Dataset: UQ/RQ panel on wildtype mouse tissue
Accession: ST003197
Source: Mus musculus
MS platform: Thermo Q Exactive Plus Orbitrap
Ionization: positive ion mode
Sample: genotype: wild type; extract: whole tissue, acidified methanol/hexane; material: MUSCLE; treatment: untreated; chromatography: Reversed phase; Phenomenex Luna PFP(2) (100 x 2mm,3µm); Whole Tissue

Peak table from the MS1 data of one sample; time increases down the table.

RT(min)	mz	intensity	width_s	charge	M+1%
6.49	827.596	3.0e4	7	-	-
6.49	774.560	3.0e4	9	-	-
6.49	796.665	2.7e4	15	-	-
6.49	622.431	2.3e4	15	-	-
6.49	751.509	2.3e4	15	-	-
6.49	828.613	2.3e4	10	-	-
6.49	744.582	1.9e4	4	-	-
6.49	603.453	1.9e4	6	-	-
6.50	971.747	3.9e4	22	-	-
6.50	950.675	3.4e4	7	-	-
6.50	955.741	3.3e4	15	-	-
6.50	624.596	3.1e4	25	-	-
6.50	727.462	3.0e4	68	-	-
6.50	748.536	2.8e4	27	-	-
6.50	707.472	2.5e4	10	-	-
6.50	609.355	2.4e4	38	-	-
6.50	831.637	2.2e4	8	-	-
6.50	853.731	2.0e4	15	-	-
6.51	705.502	2.0e4	4	-	-
6.53	965.723	2.8e4	7	-	-
6.53	703.515	2.1e4	23	-	-
6.55	798.675	2.5e4	4	-	-
6.57	877.742	3.2e4	3	-	-
6.57	846.615	2.4e4	7	-	-
6.58	659.532	3.5e4	97	-	-
6.58	636.586	2.5e4	17	-	-
6.58	735.521	1.9e4	12	-	-
6.59	616.590	3.8e4	60	-	-
6.59	702.414	3.7e4	12	-	-
6.59	942.734	3.7e4	9	-	-
6.59	793.564	3.6e4	40	-	-
6.59	798.663	3.4e4	10	-	-
6.59	618.623	3.4e4	55	-	-
6.59	679.480	3.2e4	6	-	-
6.59	797.566	3.1e4	7	-	-
6.59	688.528	2.8e4	9	-	-
6.59	761.574	2.7e4	5	-	-
6.59	666.458	2.3e4	12	-	-
6.59	851.739	2.1e4	6	-	-
6.59	704.519	2.1e4	7	-	-
6.59	751.498	2.0e4	4	-	-
6.60	814.638	3.3e4	7	-	-
6.60	861.624	2.9e4	9	-	-
6.60	670.623	2.8e4	36	-	-
6.61	813.606	4.5e4	10	-	-
6.61	811.582	4.5e4	19	-	-
6.61	944.721	3.9e4	11	-	-
6.61	683.443	3.4e4	27	-	-
6.61	797.626	3.4e4	5	-	-
6.61	655.384	3.2e4	22	-	-
6.61	694.637	3.2e4	37	1	38
6.61	755.572	3.1e4	12	-	-
6.61	821.610	3.1e4	33	-	-
6.61	783.616	3.0e4	8	1	72
6.61	648.475	2.9e4	19	-	-
6.61	904.767	2.9e4	9	-	-
6.61	643.371	2.7e4	6	-	-
6.61	705.510	2.4e4	26	-	-
6.61	784.617	2.4e4	9	-	-
6.61	723.494	2.2e4	9	-	-
6.61	831.630	2.1e4	14	-	-
6.61	672.516	2.1e4	6	-	-
6.61	960.724	2.0e4	7	-	-
6.61	639.346	1.9e4	6	-	-
6.62	785.576	4.8e4	47	-	-
6.62	664.626	4.2e4	33	1	47
6.62	961.714	3.3e4	37	1	71
6.62	650.438	2.3e4	4	-	-
6.62	792.567	2.2e4	11	-	-
6.63	957.716	2.6e4	4	-	-
6.63	603.446	2.2e4	10	1	45
6.63	702.532	2.0e4	50	-	-
6.64	901.687	4.0e4	7	-	-
6.64	950.673	3.9e4	10	-	-
6.64	829.633	3.4e4	8	1	59
6.64	796.660	3.0e4	11	-	-
6.64	818.594	2.6e4	40	-	-
6.64	689.504	2.4e4	7	-	-
6.64	812.642	2.3e4	14	-	-
6.64	743.554	2.0e4	10	-	-
6.64	748.530	2.0e4	7	-	-
6.67	948.704	2.3e4	5	-	-
6.67	716.547	1.9e4	9	1	70
6.68	877.746	2.7e4	6	-	-
6.70	902.685	2.4e4	4	-	-
6.71	652.636	2.2e4	11	-	-
6.73	682.643	3.3e4	25	1	51
6.73	688.529	2.6e4	8	-	-
6.74	699.412	2.6e4	17	-	-
6.74	702.405	2.5e4	16	-	-
6.75	957.715	2.7e4	5	-	-
6.75	672.516	2.3e4	25	-	-
6.76	813.618	4.3e4	6	-	-
6.76	856.644	3.9e4	48	-	-
6.76	843.721	3.6e4	8	-	-
6.76	847.626	3.3e4	60	-	-
6.76	955.729	3.3e4	16	-	-
6.76	827.601	3.3e4	22	1	55
6.76	825.595	3.1e4	7	-	-
6.76	758.591	2.9e4	37	-	-
6.76	815.660	2.9e4	13	-	-
6.76	851.602	2.7e4	7	-	-
6.76	830.626	2.5e4	5	-	-
6.76	651.454	2.5e4	22	-	-
6.76	661.441	2.5e4	21	-	-
6.76	743.569	2.4e4	11	-	-
6.76	904.669	2.4e4	6	-	-
6.76	662.448	2.1e4	23	-	-
6.76	761.586	2.1e4	10	-	-
6.76	646.630	2.1e4	33	-	-
6.76	956.753	2.1e4	9	-	-
6.76	977.701	2.0e4	19	-	-
6.76	860.710	2.0e4	5	-	-
6.76	877.620	1.9e4	12	-	-
6.76	781.603	1.9e4	9	-	-
6.76	749.543	1.9e4	6	-	-
6.77	973.747	3.6e4	15	-	-
6.77	888.751	3.2e4	8	-	-
6.77	821.603	2.9e4	8	-	-
6.77	968.710	2.0e4	4	-	-
6.77	605.526	2.0e4	9	-	-
6.80	843.697	3.4e4	7	1	55
6.80	789.599	2.2e4	11	-	-
6.80	970.738	2.1e4	4	-	-
6.81	829.619	3.0e4	10	-	-
6.81	748.540	2.4e4	18	-	-
6.81	733.550	2.2e4	46	-	-
6.81	751.507	2.1e4	20	-	-
6.82	903.645	4.0e4	9	-	-
6.82	650.436	2.9e4	8	-	-
6.82	846.614	2.5e4	7	-	-
6.82	723.501	2.5e4	35	-	-
6.82	990.736	2.1e4	13	-	-
6.82	810.544	2.1e4	9	-	-
6.82	726.462	2.0e4	31	-	-
6.83	602.520	3.6e4	9	-	-
6.83	952.713	3.4e4	4	-	-
6.83	788.601	3.1e4	50	-	-
6.83	836.571	3.0e4	47	-	-
6.83	861.619	3.0e4	19	-	-
6.83	643.354	2.7e4	44	-	-
6.83	795.612	2.0e4	4	-	-
6.83	627.387	1.9e4	14	-	-
6.84	855.649	4.6e4	4	-	-
6.85	648.462	2.9e4	6	-	-
6.85	967.678	2.8e4	4	-	-
6.85	974.746	2.2e4	28	-	-
6.85	830.621	2.0e4	10	-	-
6.86	677.475	4.5e4	64	-	-
6.86	855.628	4.1e4	7	-	-
6.86	837.584	3.8e4	10	-	-
6.86	759.572	3.4e4	4	-	-
6.86	821.613	3.0e4	17	-	-
6.86	675.486	2.8e4	6	-	-
6.86	753.498	2.8e4	61	-	-
6.86	769.597	2.7e4	10	-	-
6.86	707.479	2.7e4	19	-	-
6.86	809.561	2.5e4	2	-	-
6.86	798.671	2.4e4	5	-	-
6.86	689.505	2.3e4	6	1	59
6.86	716.558	2.2e4	31	-	-
6.86	704.514	2.1e4	72	-	-
6.86	653.477	2.1e4	17	-	-
6.86	666.451	2.0e4	6	-	-
6.86	743.560	2.0e4	5	-	-
6.86	640.413	1.9e4	26	-	-
6.86	989.714	1.9e4	7	-	-
6.87	771.606	3.1e4	16	-	-
6.88	963.719	4.8e4	18	1	70
6.88	948.743	4.5e4	19	-	-
6.88	847.626	3.3e4	9	1	54
6.88	648.479	2.9e4	10	-	-
6.88	652.448	2.9e4	10	-	-
6.88	703.517	2.2e4	9	-	-
6.88	975.737	2.1e4	20	-	-
6.88	979.682	2.1e4	9	-	-
6.88	789.553	2.0e4	4	-	-
6.89	952.699	3.8e4	39	-	-
6.89	783.613	2.9e4	8	1	72
6.89	659.514	2.5e4	9	-	-
6.90	757.571	4.4e4	10	-	-
6.90	658.503	3.3e4	5	-	-
6.90	788.590	2.3e4	9	-	-
6.90	877.602	2.0e4	4	-	-
6.90	904.650	1.9e4	9	-	-
6.93	837.238	3.4e4	6	1	44
6.94	827.706	3.8e4	8	1	68
6.95	901.655	3.3e4	15	-	-
6.95	930.683	3.2e4	11	-	-
6.95	675.504	3.2e4	4	-	-
6.95	969.723	3.0e4	4	-	-
6.95	829.604	3.0e4	6	-	-
6.95	792.552	2.7e4	35	-	-
6.95	666.462	2.4e4	20	-	-
6.95	622.444	2.1e4	5	-	-
6.96	771.625	2.4e4	4	-	-
6.97	811.576	3.8e4	12	-	-
6.97	967.685	3.7e4	6	-	-
6.97	845.611	3.5e4	9	-	-
6.97	707.485	2.8e4	6	-	-
6.97	651.444	2.8e4	11	-	-
6.97	851.580	2.8e4	4	-	-
6.97	873.746	2.4e4	9	-	-
6.97	809.564	2.4e4	15	-	-
6.97	646.458	2.3e4	43	-	-
6.97	723.503	2.2e4	22	-	-
6.97	838.617	2.2e4	10	-	-
6.97	956.730	2.2e4	37	-	-
6.97	880.619	2.1e4	7	-	-
6.97	656.503	2.1e4	28	-	-
6.97	975.755	2.1e4	3	-	-
6.97	731.424	2.0e4	44	-	-
6.97	689.499	2.0e4	12	-	-
6.98	953.714	4.7e4	25	-	-
6.98	683.447	2.9e4	6	-	-
6.98	815.641	2.7e4	5	-	-
6.98	902.667	2.5e4	4	-	-
6.98	716.553	2.2e4	14	-	-
6.98	674.493	2.2e4	4	-	-
6.98	660.502	2.0e4	16	-	-
6.99	930.668	2.7e4	6	-	-
7.01	677.484	2.8e4	4	-	-
7.01	737.543	2.5e4	4	-	-
7.02	879.618	4.3e4	7	-	-
7.02	877.748	2.3e4	13	-	-
7.02	635.436	2.2e4	5	-	-
7.03	655.381	2.7e4	8	-	-
7.03	900.681	2.7e4	6	-	-
7.05	649.451	4.7e4	63	-	-
7.05	926.706	4.5e4	3	-	-
7.05	903.644	4.2e4	10	-	-
7.05	626.574	3.5e4	9	-	-
7.05	659.513	3.0e4	6	-	-
7.05	954.714	3.0e4	6	-	-
7.05	786.595	2.9e4	33	-	-
7.05	797.567	2.8e4	4	-	-
7.05	972.743	2.1e4	5	-	-
7.05	810.560	2.0e4	15	-	-
7.05	746.562	2.0e4	10	-	-
7.05	768.616	1.9e4	10	-	-
7.06	853.605	2.4e4	5	-	-
7.06	970.728	2.1e4	9	-	-
7.07	926.689	4.5e4	4	-	-
7.07	605.407	4.0e4	18	-	-
7.07	837.591	3.7e4	53	-	-
7.07	803.605	3.4e4	58	-	-
7.07	880.636	3.1e4	21	-	-
7.07	639.425	3.0e4	10	-	-
7.07	760.582	2.9e4	44	-	-
7.07	604.608	2.9e4	31	-	-
7.07	969.711	2.8e4	5	-	-
7.07	902.683	2.7e4	14	-	-
7.07	975.738	2.3e4	11	-	-
7.07	960.715	2.1e4	25	-	-
7.07	705.512	2.0e4	18	-	-
7.07	749.535	1.9e4	19	-	-
7.08	747.525	4.3e4	34	-	-
7.08	797.649	4.1e4	22	-	-
7.08	675.507	3.9e4	16	-	-
7.08	829.619	3.9e4	23	-	-
7.08	683.429	3.6e4	3	-	-
7.08	967.693	3.5e4	9	-	-
7.08	861.610	3.4e4	7	-	-
7.08	793.558	3.2e4	13	-	-
7.08	847.631	3.1e4	15	-	-
7.08	727.461	3.0e4	57	-	-
7.08	648.471	2.9e4	14	-	-
7.08	836.572	2.8e4	45	-	-
7.08	721.492	2.7e4	113	-	-
7.08	838.619	2.7e4	6	-	-
7.08	977.696	2.6e4	11	-	-
7.08	877.618	2.6e4	10	-	-
7.08	629.619	2.5e4	9	-	-
7.08	812.637	2.4e4	18	-	-
7.08	674.500	2.3e4	6	-	-
7.08	650.445	2.3e4	11	-	-
7.08	824.679	2.3e4	3	-	-
7.08	828.613	2.1e4	5	-	-
7.08	873.759	2.0e4	8	-	-
7.12	811.575	3.0e4	2	-	-
7.13	640.586	2.2e4	41	1	44
7.16	948.734	2.8e4	5	-	-
7.17	965.723	3.2e4	9	-	-
7.17	616.624	3.0e4	5	-	-
7.17	825.594	3.0e4	10	-	-
7.17	688.529	3.0e4	70	-	-
7.17	655.486	2.8e4	24	-	-
7.17	655.389	2.7e4	6	-	-
7.17	969.710	2.6e4	6	-	-
7.17	786.603	2.4e4	4	-	-
7.18	672.534	2.5e4	18	-	-
7.20	750.516	2.0e4	4	-	-
7.21	945.722	4.1e4	6	-	-
7.21	942.723	3.3e4	9	-	-
7.21	930.676	2.6e4	7	-	-
7.21	825.572	2.6e4	4	-	-
7.21	699.396	2.3e4	14	-	-
7.21	854.724	2.0e4	7	-	-
7.21	853.608	2.0e4	10	-	-
7.21	622.442	1.9e4	4	-	-
7.22	880.612	2.6e4	6	-	-
7.22	626.661	2.4e4	7	-	-
7.23	727.455	2.3e4	7	-	-
7.24	926.694	4.5e4	5	-	-
7.24	969.727	2.7e4	6	-	-
7.24	967.685	2.3e4	6	-	-
7.24	623.375	2.3e4	60	-	-
7.24	795.611	1.9e4	7	-	-
7.25	947.715	4.2e4	7	-	-
7.25	821.610	2.7e4	8	-	-
7.25	681.492	2.7e4	38	-	-
7.25	950.685	2.5e4	10	-	-
7.25	797.630	2.5e4	9	-	-
7.25	761.582	2.4e4	17	-	-
7.25	656.505	2.1e4	37	-	-
7.25	971.741	2.1e4	7	1	89
7.25	966.723	2.0e4	11	-	-
7.25	900.684	1.9e4	7	-	-
7.25	877.620	1.9e4	12	-	-
7.26	953.708	4.0e4	10	-	-
7.26	861.615	3.2e4	55	-	-
7.26	604.621	2.2e4	4	-	-
7.26	830.638	2.1e4	5	-	-
7.26	812.635	2.1e4	5	-	-
7.27	639.425	3.7e4	25	1	24
7.27	798.661	2.7e4	8	-	-
7.27	749.532	2.0e4	28	-	-
7.27	890.793	1.9e4	18	-	-
7.28	800.566	2.3e4	13	-	-
7.29	926.704	4.8e4	12	-	-
7.29	605.409	4.0e4	57	-	-
7.29	864.633	3.1e4	10	-	-
7.29	644.508	2.5e4	7	-	-
7.29	748.528	2.1e4	6	-	-
7.29	667.410	2.1e4	7	-	-
7.29	784.616	2.0e4	7	-	-
7.29	743.583	1.9e4	5	-	-
7.31	811.575	3.6e4	21	-	-
7.31	948.731	2.1e4	6	-	-
7.31	964.729	2.1e4	4	-	-
7.32	815.650	2.7e4	21	-	-
7.33	930.687	2.9e4	15	-	-
7.33	971.746	2.4e4	4	-	-
7.34	799.580	4.7e4	5	-	-
7.34	847.630	3.3e4	14	-	-
7.34	783.606	3.2e4	12	-	-
7.34	683.443	3.0e4	31	-	-
7.34	626.579	2.8e4	6	-	-
7.34	977.694	2.3e4	6	-	-
7.34	810.548	2.2e4	15	-	-
7.34	789.600	2.2e4	4	-	-
7.34	781.620	2.1e4	5	-	-
7.34	828.615	2.0e4	9	-	-
7.35	864.623	2.5e4	6	-	-
7.35	758.580	2.1e4	4	-	-
7.36	786.591	2.7e4	3	-	-
7.36	660.501	2.1e4	7	-	-
7.36	609.353	2.0e4	15	-	-
7.36	831.618	1.9e4	7	-	-
7.38	965.726	3.8e4	31	-	-
7.38	971.735	2.4e4	24	-	-
7.38	691.485	2.0e4	7	-	-
7.38	849.603	1.9e4	7	-	-
7.39	679.473	4.4e4	31	-	-
7.39	903.816	4.2e4	10	-	-
7.39	950.766	4.1e4	5	-	-
7.39	975.760	3.0e4	15	-	-
7.39	797.567	2.6e4	8	-	-
7.39	674.497	2.4e4	18	-	-
7.40	785.576	4.0e4	32	-	-
7.40	675.507	3.6e4	5	-	-
7.40	955.725	3.6e4	41	-	-
7.40	843.719	3.3e4	16	-	-
7.40	605.540	2.2e4	14	-	-
7.40	603.447	1.9e4	23	-	-
7.41	813.615	4.6e4	31	-	-
7.41	840.683	4.5e4	71	-	-
7.41	942.750	4.4e4	9	-	-
7.41	616.627	3.9e4	46	-	-
7.41	944.719	3.6e4	82	-	-
7.41	759.579	3.4e4	38	-	-
7.41	961.719	3.4e4	14	-	-
7.41	771.606	3.3e4	25	1	39
7.41	966.732	3.3e4	16	-	-
7.41	658.512	3.3e4	50	-	-
7.41	769.608	3.1e4	44	-	-
7.41	755.565	2.9e4	23	-	-
7.41	959.717	2.8e4	14	-	-
7.41	853.608	2.8e4	4	1	54
7.41	795.626	2.7e4	6	-	-
7.41	833.593	2.5e4	71	-	-
7.41	629.617	2.4e4	4	-	-
7.41	702.404	2.4e4	22	-	-
7.41	970.726	2.4e4	9	-	-
7.41	948.695	2.4e4	7	-	-
7.41	964.713	2.3e4	6	-	-
7.41	830.626	2.3e4	10	-	-
7.41	761.576	2.3e4	4	-	-
7.41	796.534	2.0e4	46	-	-
7.41	758.467	2.0e4	4	-	-
